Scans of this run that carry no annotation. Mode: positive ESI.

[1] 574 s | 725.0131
87.0500 : 100
115.0805 : 10
117.0957 : 48
145.0913 : 14
175.1372 : 23
203.1329 : 29
233.1792 : 13
261.1726 : 12
417.2482 : 12
419.2697 : 10

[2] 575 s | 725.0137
87.0499 : 100
117.0966 : 32
145.0918 : 9
157.1272 : 10
175.1379 : 31
203.1313 : 24
233.1796 : 9
261.1714 : 10
533.3347 : 8
721.7486 : 8

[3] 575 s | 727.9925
87.0493 : 100
99.0860 : 11
108.0908 : 10
117.0956 : 17
175.1376 : 23
203.1328 : 25
233.1819 : 11
313.1960 : 9
341.1955 : 10
704.4658 : 23

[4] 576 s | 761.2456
117.0957 : 95
175.1364 : 55
438.2913 : 91
467.3093 : 100
505.3393 : 54
525.3491 : 55
563.3795 : 64
621.4196 : 53
679.4614 : 61
737.5071 : 66

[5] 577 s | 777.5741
99.0856 : 49
117.0960 : 100
175.1369 : 62
233.1785 : 59
433.2812 : 38
447.2920 : 46
467.3140 : 38
491.3224 : 47
496.3322 : 43
563.3802 : 39

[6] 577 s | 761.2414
117.0962 : 78
175.1372 : 100
438.2906 : 88
467.3097 : 64
496.3309 : 70
505.3382 : 62
563.3776 : 54
621.4202 : 55
679.4609 : 49
737.5049 : 64

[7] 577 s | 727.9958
87.0496 : 100
115.0795 : 19
117.0961 : 48
157.1287 : 21
175.1380 : 21
203.1335 : 43
233.1797 : 17
417.2520 : 34
475.3005 : 21
707.4818 : 15

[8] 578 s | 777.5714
99.0848 : 59
115.0799 : 52
117.0951 : 100
157.1230 : 49
175.1383 : 64
233.1796 : 51
460.3040 : 62
518.3425 : 56
679.4586 : 53
723.4827 : 52

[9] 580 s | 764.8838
117.0961 : 82
175.1365 : 75
389.2542 : 70
409.2676 : 92
438.2910 : 93
467.3107 : 100
496.3331 : 85
525.3530 : 83
563.3750 : 69
737.5011 : 75

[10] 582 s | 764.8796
117.0954 : 86
175.1374 : 55
380.2470 : 57
409.2701 : 80
438.2896 : 73
447.2958 : 52
467.3110 : 100
496.3314 : 62
505.3360 : 55
679.4639 : 53

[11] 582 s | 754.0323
87.0491 : 87
115.0801 : 36
117.0964 : 100
175.1370 : 79
233.1767 : 53
389.2541 : 42
438.2879 : 37
447.2957 : 49
505.3373 : 49
621.4175 : 35

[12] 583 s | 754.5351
87.0491 : 100
99.0858 : 25
115.0799 : 25
117.0956 : 82
175.1379 : 58
233.1796 : 31
409.2701 : 22
438.2884 : 24
563.3722 : 22
737.4981 : 21

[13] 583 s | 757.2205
87.0505 : 86
117.0956 : 100
175.1378 : 73
233.1784 : 47
389.2522 : 44
447.2968 : 66
505.3374 : 79
621.4186 : 49
679.4581 : 47
737.5012 : 49

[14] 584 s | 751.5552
87.0495 : 99
108.0911 : 50
115.0796 : 35
117.0960 : 100
157.1256 : 37
175.1376 : 72
233.1780 : 33
505.3348 : 51
563.3731 : 31
737.5059 : 32

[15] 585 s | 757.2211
87.0496 : 74
117.0952 : 100
175.1367 : 77
233.1782 : 66
447.2946 : 46
505.3366 : 59
563.3802 : 47
621.4195 : 47
679.4564 : 55
737.5082 : 51

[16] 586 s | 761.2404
117.0953 : 100
175.1371 : 67
389.2535 : 65
409.2690 : 67
438.2905 : 81
447.2949 : 79
467.3131 : 82
496.3326 : 70
621.4209 : 66
737.5040 : 72

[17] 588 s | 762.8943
117.0956 : 100
175.1373 : 74
389.2543 : 53
409.2698 : 61
447.2942 : 79
467.3112 : 64
496.3317 : 66
505.3362 : 64
679.4592 : 64
737.5008 : 67

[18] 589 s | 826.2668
99.0843 : 36
115.0802 : 26
117.0952 : 100
157.1246 : 32
175.1375 : 67
233.1784 : 58
389.2561 : 26
475.3081 : 29
505.3289 : 28
579.3719 : 31

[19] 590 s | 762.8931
117.0955 : 100
175.1371 : 70
409.2711 : 55
438.2910 : 59
447.2946 : 63
467.3114 : 55
505.3350 : 60
621.4211 : 57
679.4654 : 60
737.5037 : 53

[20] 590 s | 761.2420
117.0953 : 91
175.1367 : 100
438.2913 : 82
447.2930 : 99
467.3138 : 74
496.3307 : 76
505.3358 : 77
525.3547 : 79
679.4613 : 78
737.4992 : 71

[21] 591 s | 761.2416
117.0960 : 100
175.1373 : 63
389.2533 : 58
438.2900 : 71
447.2936 : 68
467.3116 : 61
496.3325 : 59
505.3363 : 64
563.3776 : 60
737.5029 : 71

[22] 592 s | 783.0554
87.0494 : 63
117.0954 : 35
145.0913 : 20
175.1386 : 18
203.1306 : 38
764.5255 : 20
779.2015 : 100
779.5376 : 87
779.8704 : 79
780.2090 : 20

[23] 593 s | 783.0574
87.0493 : 80
117.0959 : 31
203.1311 : 23
764.1891 : 14
764.5288 : 25
779.2052 : 93
779.5392 : 100
779.8719 : 53
780.2080 : 18
780.5325 : 18

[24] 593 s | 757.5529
117.0960 : 95
175.1370 : 100
233.1772 : 67
389.2523 : 63
409.2687 : 58
447.2948 : 73
467.3114 : 65
505.3345 : 80
563.3739 : 70
679.4601 : 84

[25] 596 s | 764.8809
117.0956 : 79
380.2495 : 72
409.2699 : 96
438.2909 : 100
447.2944 : 74
467.3112 : 91
496.3309 : 75
505.3379 : 65
525.3520 : 69
679.4625 : 65

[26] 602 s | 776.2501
223.0677 : 31
285.0130 : 18
299.0646 : 48
355.0725 : 100
356.0721 : 30
357.0697 : 22
359.0320 : 35
360.0324 : 16
371.1052 : 37
429.0921 : 25

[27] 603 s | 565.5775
158.9672 : 6
281.2957 : 14
282.2816 : 100
283.2870 : 20
299.3106 : 33
309.3317 : 16
310.3135 : 93
311.3152 : 22
327.3378 : 27
563.3735 : 7

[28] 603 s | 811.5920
87.0494 : 100
115.0804 : 40
117.0951 : 93
157.1257 : 39
175.1366 : 49
186.1282 : 41
203.1310 : 36
233.1771 : 36
482.3179 : 25
563.3761 : 31

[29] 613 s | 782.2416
117.0961 : 100
157.1264 : 65
175.1379 : 99
186.1270 : 60
389.2530 : 70
438.2925 : 73
447.2977 : 62
467.3114 : 70
505.3426 : 74
679.4620 : 83

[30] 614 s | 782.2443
87.0504 : 81
117.0959 : 100
175.1353 : 71
389.2551 : 67
438.2929 : 65
467.3101 : 70
496.3319 : 59
505.3384 : 69
679.4643 : 53
737.5098 : 58

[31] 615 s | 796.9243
108.0904 : 88
117.0960 : 81
157.1251 : 100
175.1355 : 100
389.2537 : 62
431.2796 : 60
467.3127 : 73
489.3248 : 94
491.3289 : 63
518.3385 : 59

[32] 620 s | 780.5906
117.0953 : 73
175.1372 : 77
389.2537 : 63
409.2687 : 69
438.2905 : 91
447.2928 : 71
467.3096 : 76
496.3339 : 100
679.4625 : 72
737.5063 : 66

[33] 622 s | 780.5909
117.0964 : 100
175.1373 : 86
380.2515 : 62
409.2708 : 65
438.2936 : 76
447.2926 : 72
467.3121 : 76
496.3325 : 77
563.3797 : 69
679.4636 : 82

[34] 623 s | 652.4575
175.1343 : 59
381.2425 : 52
438.2926 : 100
447.2982 : 72
467.3109 : 77
468.3048 : 55
496.3314 : 94
496.8441 : 55
505.3341 : 57
621.4105 : 55

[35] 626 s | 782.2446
117.0960 : 100
175.1366 : 66
438.2921 : 62
447.2935 : 67
467.3142 : 80
505.3365 : 62
563.3802 : 57
621.4158 : 57
679.4632 : 56
737.5019 : 53

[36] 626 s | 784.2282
117.0953 : 81
175.1354 : 54
186.1298 : 61
380.2496 : 58
389.2516 : 54
409.2688 : 100
438.2908 : 97
467.3123 : 79
525.3568 : 70
554.3738 : 67

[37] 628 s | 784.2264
117.0953 : 72
409.2708 : 84
438.2898 : 99
447.2975 : 75
467.3112 : 90
496.3327 : 100
525.3508 : 73
525.8549 : 68
679.4568 : 69
737.5001 : 69

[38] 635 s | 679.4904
117.0960 : 14
175.1366 : 16
380.2462 : 17
447.2923 : 15
496.3293 : 23
525.3525 : 15
583.3922 : 20
677.4550 : 89
677.7066 : 100
677.9611 : 82

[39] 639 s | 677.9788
115.0814 : 58
117.0946 : 100
157.1259 : 61
175.1372 : 51
380.2444 : 50
438.2864 : 55
467.3123 : 85
496.3336 : 59
621.4276 : 47
675.4481 : 48

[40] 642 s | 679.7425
438.2914 : 11
467.3109 : 13
496.3309 : 12
496.8340 : 11
554.3757 : 13
677.4128 : 41
677.4556 : 75
677.7092 : 100
677.9593 : 91
678.2087 : 39

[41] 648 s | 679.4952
380.2509 : 9
438.2848 : 9
447.2957 : 9
496.3319 : 13
525.3510 : 9
554.3738 : 8
583.3961 : 12
677.4578 : 73
677.7112 : 100
677.9626 : 69

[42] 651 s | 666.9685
117.0949 : 65
226.9541 : 87
381.2480 : 68
409.2641 : 63
410.2600 : 55
438.2923 : 60
460.3026 : 54
496.3321 : 91
526.3447 : 66
663.4575 : 100

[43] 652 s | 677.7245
117.0943 : 97
380.2479 : 66
403.2547 : 80
409.2669 : 82
438.2892 : 99
496.3313 : 78
525.3530 : 80
554.3740 : 66
563.3801 : 63
583.3950 : 100

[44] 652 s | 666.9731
117.0962 : 67
226.9543 : 100
380.2502 : 64
438.2868 : 80
447.2881 : 53
467.3088 : 54
468.3049 : 57
497.3310 : 61
584.3874 : 61
663.4604 : 82

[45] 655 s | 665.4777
87.0484 : 29
117.0950 : 38
226.9550 : 54
447.2942 : 41
468.3088 : 31
662.4515 : 59
662.7018 : 100
662.9510 : 97
663.2007 : 54
663.4599 : 43

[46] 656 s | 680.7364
117.0966 : 11
438.2874 : 14
496.3284 : 13
554.8794 : 10
677.4548 : 39
677.7092 : 100
677.9561 : 69
678.2098 : 48
678.4570 : 24
678.7149 : 14

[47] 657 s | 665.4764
87.0494 : 50
186.1273 : 40
226.9533 : 65
467.3090 : 40
497.3257 : 38
525.3499 : 40
662.4545 : 54
662.6995 : 100
662.9547 : 100
663.2065 : 56

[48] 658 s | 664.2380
87.0495 : 47
117.0956 : 30
175.1373 : 38
389.2495 : 34
467.8083 : 38
496.3330 : 46
554.3715 : 37
554.8763 : 32
662.4492 : 75
662.7013 : 100

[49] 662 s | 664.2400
87.0494 : 44
117.0965 : 40
226.9537 : 74
410.2650 : 40
438.2916 : 40
467.3122 : 49
525.3500 : 38
583.3966 : 38
662.4520 : 100
662.6981 : 81

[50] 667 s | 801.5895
117.0963 : 100
175.1379 : 75
226.9519 : 74
409.2736 : 94
447.2910 : 74
467.3144 : 75
554.3735 : 74
583.8988 : 74
679.4646 : 86
737.4999 : 68

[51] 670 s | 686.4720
87.0501 : 100
117.0952 : 33
175.1377 : 33
203.1300 : 33
216.9265 : 30
226.9527 : 28
438.2889 : 26
447.2992 : 29
671.1215 : 38
679.4609 : 36

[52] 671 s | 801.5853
117.0959 : 71
157.1279 : 69
175.1361 : 100
186.1272 : 62
226.9558 : 65
409.2708 : 75
438.2907 : 90
496.3363 : 67
525.3518 : 63
795.5421 : 90

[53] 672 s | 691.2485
117.0966 : 20
216.9277 : 17
226.9532 : 20
505.3323 : 16
687.8080 : 15
687.9693 : 41
688.2252 : 100
688.4761 : 71
688.7216 : 48
688.9676 : 42

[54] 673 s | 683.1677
87.0494 : 45
117.0957 : 19
175.1383 : 15
409.2690 : 17
496.8333 : 14
680.4655 : 65
680.7216 : 70
680.9654 : 100
681.2181 : 91
681.4652 : 54

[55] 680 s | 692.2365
87.0499 : 38
117.0955 : 32
226.9534 : 33
409.2673 : 35
438.2951 : 47
467.3161 : 42
583.4037 : 35
688.4694 : 43
688.7289 : 100
688.9749 : 37

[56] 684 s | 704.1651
87.0499 : 100
117.0951 : 65
226.9528 : 78
409.2729 : 55
467.3117 : 50
496.3320 : 56
525.3525 : 42
525.8585 : 39
554.3774 : 39
612.4173 : 51

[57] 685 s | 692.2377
117.0952 : 82
158.9693 : 58
216.9266 : 59
438.2906 : 48
461.2880 : 49
467.3128 : 50
496.8344 : 51
554.3698 : 56
688.7216 : 100
688.9772 : 56

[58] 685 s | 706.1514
87.0488 : 52
117.0958 : 21
203.1321 : 22
226.9584 : 21
525.3522 : 22
702.9812 : 87
703.2297 : 100
703.4794 : 69
703.7286 : 41
703.9790 : 30

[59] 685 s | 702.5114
87.0499 : 100
117.0963 : 42
175.1362 : 59
226.9554 : 67
438.2870 : 33
496.3343 : 34
698.9620 : 49
699.2325 : 35
699.7265 : 36
699.9665 : 30

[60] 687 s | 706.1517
87.0491 : 44
226.9547 : 28
409.2693 : 30
447.2923 : 27
496.3320 : 26
702.9786 : 76
703.2229 : 100
703.4737 : 85
703.7246 : 42
703.9832 : 36

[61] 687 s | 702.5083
87.0510 : 100
117.0950 : 73
215.1521 : 40
226.9547 : 72
233.1768 : 51
467.3108 : 35
505.3324 : 37
612.4080 : 33
699.2235 : 37
699.4705 : 81

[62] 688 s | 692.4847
117.0951 : 67
158.9685 : 63
226.9532 : 69
380.2495 : 73
409.2710 : 100
467.3152 : 74
496.3346 : 83
525.3428 : 67
554.3743 : 72
688.9670 : 57

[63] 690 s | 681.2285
117.0958 : 75
186.1273 : 100
233.1777 : 73
409.2680 : 81
438.2885 : 67
525.3464 : 68
642.4279 : 66
677.7155 : 87
678.4243 : 68
679.4644 : 82

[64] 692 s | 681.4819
175.1381 : 45
313.2050 : 51
410.2588 : 48
438.2882 : 51
468.3052 : 49
496.3266 : 48
525.3495 : 47
563.3832 : 46
678.4163 : 100
679.4636 : 84

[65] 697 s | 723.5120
81.0355 : 24
87.0494 : 100
115.0819 : 35
117.0955 : 56
175.1390 : 43
200.1263 : 53
203.1303 : 46
216.9233 : 39
226.9590 : 31
438.2866 : 22

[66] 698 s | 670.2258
87.0486 : 42
158.9678 : 66
175.1382 : 40
226.9552 : 73
409.2670 : 50
525.3534 : 38
533.3513 : 50
666.7079 : 100
666.9743 : 64
667.4396 : 38

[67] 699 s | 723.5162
87.0487 : 100
117.0944 : 38
175.1362 : 30
203.1319 : 29
226.9538 : 62
417.2541 : 26
554.3718 : 27
563.3753 : 34
709.4791 : 28
721.4852 : 32

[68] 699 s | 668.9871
158.9674 : 39
226.9526 : 97
467.3098 : 34
525.3514 : 36
665.9568 : 100
666.2068 : 97
666.4562 : 85
666.7074 : 94
666.9604 : 35
667.1049 : 43

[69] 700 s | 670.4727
117.0963 : 72
226.9544 : 100
389.2518 : 71
409.2738 : 66
504.3302 : 58
505.3413 : 55
518.3510 : 53
554.3787 : 70
666.9671 : 82
667.4344 : 57

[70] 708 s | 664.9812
226.9527 : 100
380.2494 : 28
438.2926 : 27
467.3177 : 39
496.3297 : 44
554.3717 : 23
554.8698 : 34
583.3859 : 26
612.4089 : 40
663.4409 : 24

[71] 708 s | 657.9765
90.9831 : 78
158.9687 : 70
216.9266 : 76
424.2806 : 78
438.2938 : 70
467.3107 : 63
496.3337 : 100
554.3676 : 66
583.3939 : 73
654.9171 : 62

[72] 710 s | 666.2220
226.9528 : 100
313.1981 : 42
380.2459 : 40
388.2410 : 34
438.2878 : 59
496.3247 : 43
525.3540 : 37
554.3664 : 38
583.3929 : 32
612.4083 : 41

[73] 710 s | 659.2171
99.0873 : 32
158.9639 : 59
216.9232 : 38
226.9503 : 100
313.1994 : 32
467.3092 : 32
467.8088 : 50
497.3358 : 40
554.8738 : 40
583.3896 : 76

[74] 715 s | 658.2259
158.9693 : 70
226.9557 : 100
389.2478 : 46
438.2888 : 74
453.2975 : 60
482.3185 : 57
554.3726 : 80
612.4218 : 66
621.4150 : 72
641.4485 : 51

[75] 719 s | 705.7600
87.0501 : 25
117.0964 : 41
226.9555 : 100
380.2493 : 40
496.3354 : 29
702.4788 : 49
702.7289 : 65
702.9822 : 64
703.2345 : 53
703.4846 : 51

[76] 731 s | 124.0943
79.0603 : 3
83.0660 : 24
106.0701 : 5
107.0652 : 19
121.0933 : 12
122.1004 : 28
124.0912 : 100

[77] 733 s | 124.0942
66.0413 : 4
83.0661 : 27
106.0700 : 10
107.0669 : 11
122.1004 : 20
124.0914 : 100

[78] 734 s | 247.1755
83.0656 : 4
107.0648 : 7
124.0917 : 100
125.0935 : 5
148.0903 : 21
165.1163 : 10

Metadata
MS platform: impact
Method: LC-MS C18 positive ESI, maXis Impact
Run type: blank
Repository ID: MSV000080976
